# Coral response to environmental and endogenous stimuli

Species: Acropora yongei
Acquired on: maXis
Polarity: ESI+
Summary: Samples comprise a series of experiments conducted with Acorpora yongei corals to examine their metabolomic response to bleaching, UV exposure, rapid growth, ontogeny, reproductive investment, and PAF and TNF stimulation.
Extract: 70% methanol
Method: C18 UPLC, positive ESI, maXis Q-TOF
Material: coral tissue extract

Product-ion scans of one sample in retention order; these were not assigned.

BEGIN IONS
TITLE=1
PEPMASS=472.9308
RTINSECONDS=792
107.971 312
135.004 317
158.961 219
174.952 678
187.107 297
197.074 185
198.925 278
200.952 999
223.244 229
226.947 190
235.092 200
238.937 292
240.099 244
242.926 263
242.953 361
246.937 205
266.929 200
293.111 200
309.130 336
329.101 219
334.889 190
442.356 249
END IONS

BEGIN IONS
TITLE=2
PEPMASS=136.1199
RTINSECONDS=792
94.069 38
103.054 121
104.047 97
106.064 186
117.062 104
120.082 535
121.087 999
122.094 292
134.095 185
END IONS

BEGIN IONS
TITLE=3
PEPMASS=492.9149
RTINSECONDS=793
158.967 253
203.101 103
220.935 999
221.936 138
222.938 109
223.913 140
260.896 126
262.931 105
278.923 115
284.940 95
288.922 478
289.935 93
290.893 91
300.917 103
334.808 103
389.881 101
418.882 93
421.249 111
438.862 120
477.301 111
491.300 197
491.338 138
END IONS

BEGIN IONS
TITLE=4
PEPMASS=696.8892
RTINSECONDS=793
158.961 142
159.964 93
200.951 88
220.929 144
226.950 249
227.955 101
244.921 86
288.921 999
289.932 171
356.913 142
366.138 96
398.908 93
413.265 105
416.890 101
423.806 90
424.907 384
430.920 108
486.878 90
502.868 100
617.848 86
628.825 122
694.556 98
END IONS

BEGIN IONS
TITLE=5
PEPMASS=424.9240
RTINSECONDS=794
90.978 116
147.113 139
158.966 216
178.954 142
188.917 137
214.931 150
220.935 999
230.782 147
238.945 121
245.900 152
248.917 166
250.931 134
262.886 139
268.107 147
288.920 297
289.920 116
295.152 179
310.876 131
310.910 137
322.899 142
362.866 126
423.232 142
END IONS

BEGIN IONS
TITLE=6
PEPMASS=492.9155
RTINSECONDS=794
140.145 144
158.963 105
162.945 108
174.941 158
220.933 999
221.928 137
224.924 127
238.947 168
245.160 122
246.902 129
262.912 153
278.888 105
288.924 584
299.314 158
330.861 117
334.892 120
348.083 108
350.829 113
362.896 103
363.795 134
369.057 105
440.825 139
END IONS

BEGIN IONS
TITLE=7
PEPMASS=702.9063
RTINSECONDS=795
200.960 185
216.923 161
226.951 999
294.935 437
329.162 172
362.921 720
376.893 151
428.868 175
430.913 515
453.873 192
486.357 151
498.897 168
502.857 172
509.232 158
568.728 158
576.863 195
596.773 195
610.791 172
612.718 148
615.776 168
655.883 151
699.405 151
END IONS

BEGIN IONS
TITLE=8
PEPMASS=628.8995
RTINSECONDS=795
106.954 96
158.967 69
220.933 93
226.948 263
288.919 999
289.927 191
378.901 109
398.832 72
398.904 99
399.238 72
418.875 168
421.163 67
422.835 82
424.881 72
458.877 104
465.835 77
525.893 67
533.781 72
542.850 69
583.815 71
595.398 72
596.837 77
END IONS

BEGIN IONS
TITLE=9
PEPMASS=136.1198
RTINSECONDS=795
91.052 134
93.061 118
94.062 153
97.993 127
106.066 66
106.135 53
107.072 147
115.051 96
117.060 120
118.065 123
119.071 116
120.081 276
121.088 999
122.092 274
134.094 120
END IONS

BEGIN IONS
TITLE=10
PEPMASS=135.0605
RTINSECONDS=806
91.056 209
103.059 105
104.053 190
105.067 190
106.066 184
118.067 200
119.084 76
120.079 847
120.924 79
121.088 999
132.082 162
END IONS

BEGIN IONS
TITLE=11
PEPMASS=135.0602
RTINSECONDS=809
91.054 57
106.079 149
107.078 137
115.968 149
118.061 149
119.068 135
120.081 501
121.089 999
END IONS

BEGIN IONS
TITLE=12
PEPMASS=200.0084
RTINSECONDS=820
89.937 185
101.949 774
113.969 163
115.978 176
120.951 148
122.950 512
126.050 160
131.976 176
135.943 185
138.960 231
140.958 999
141.958 274
149.900 163
150.952 280
152.956 182
158.970 746
168.965 373
175.974 166
176.980 484
183.929 154
186.927 157
194.989 284
END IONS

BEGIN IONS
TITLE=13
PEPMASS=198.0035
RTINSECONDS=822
95.947 100
116.930 127
116.980 130
120.952 428
122.948 642
128.985 137
137.965 130
138.954 366
140.959 999
143.914 100
150.952 232
151.907 125
152.953 347
156.962 493
158.970 471
166.953 105
168.965 103
169.079 159
174.970 779
175.015 103
175.977 215
176.980 440
END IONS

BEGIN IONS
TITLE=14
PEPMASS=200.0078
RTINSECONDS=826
96.962 175
103.946 180
106.991 169
116.977 147
120.951 300
122.946 341
131.971 155
133.975 172
137.962 153
138.960 400
140.958 841
141.951 155
150.955 191
156.964 236
158.970 999
160.970 150
161.976 211
168.969 155
174.981 283
176.983 480
179.946 158
195.983 158
END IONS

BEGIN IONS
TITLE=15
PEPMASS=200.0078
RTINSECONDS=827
115.955 124
116.930 209
118.947 138
119.956 128
122.948 371
128.949 136
134.942 245
138.960 240
140.959 673
141.957 136
146.983 150
149.986 133
150.953 226
152.955 126
157.959 283
158.968 999
168.965 166
174.986 266
176.982 592
177.974 136
178.978 155
196.993 200
END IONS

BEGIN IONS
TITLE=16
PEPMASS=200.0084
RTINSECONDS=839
94.944 172
96.934 184
102.946 187
113.965 293
122.949 548
130.968 192
133.008 210
138.950 419
139.954 184
140.958 772
142.959 178
150.955 172
153.070 204
156.961 422
157.961 172
158.970 999
160.965 244
168.968 327
174.974 405
176.980 663
192.983 195
194.987 192
END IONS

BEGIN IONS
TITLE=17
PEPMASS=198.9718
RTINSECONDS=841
99.985 171
102.950 152
112.956 126
116.929 155
120.939 142
120.953 176
122.949 592
125.961 171
128.949 168
130.965 160
135.941 145
138.954 476
139.951 205
140.959 531
140.987 129
150.950 152
156.963 308
158.970 434
171.982 152
174.972 473
175.977 137
176.980 999
END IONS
